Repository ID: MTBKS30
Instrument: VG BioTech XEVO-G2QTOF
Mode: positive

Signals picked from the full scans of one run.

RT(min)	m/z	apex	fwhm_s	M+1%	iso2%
2.83	118.064	1.3e2	4	-	-
4.16	287.055	1.1e3	6	-	-
4.81	122.032	5.9e1	7	-	-
4.97	420.185	2.6e2	4	-	-
4.97	122.027	2.2e2	3	-	-
5.35	467.251	1.9e2	7	-	-
5.36	169.085	1.2e3	14	-	-
5.36	584.216	2.3e2	9	-	-
5.38	503.265	1.1e3	10	-	-
5.38	548.209	9.8e1	6	-	-
5.45	467.236	1.6e2	9	-	-
5.50	170.089	1.3e2	3	-	-
5.50	318.185	6.6e1	7	-	-
5.51	486.245	2.0e2	14	-	-
5.51	504.255	1.6e2	6	-	-
5.51	317.174	1.2e2	6	-	-
5.80	531.211	3.9e2	3	-	-
5.81	451.245	1.3e2	5	-	-
5.82	469.258	3.7e2	8	-	-
5.82	487.275	2.2e2	5	-	-
5.82	488.282	1.4e2	5	-	-
5.82	549.219	1.3e2	3	-	-
5.82	1092.519	5.6e1	4	-	-
5.84	169.085	1.2e3	8	-	-
5.84	567.216	4.2e2	3	-	-
5.84	415.226	8.0e1	7	-	-
5.84	533.204	4.3e1	10	-	-
5.85	433.247	7.3e1	7	-	-
5.86	1089.519	3.8e2	6	-	-
5.86	1090.509	3.2e2	7	-	-
6.04	171.080	7.5e1	5	-	-
6.84	171.083	6.9e1	14	-	-
6.88	125.096	1.3e2	11	-	-
6.89	81.069	4.3e1	4	-	-
6.89	171.072	2.5e1	9	-	-
6.91	123.080	4.1e2	7	-	-
7.37	453.267	2.4e2	2	-	-
7.44	311.198	9.5e1	4	-	-
13.37	141.958	1.2e2	7	-	-
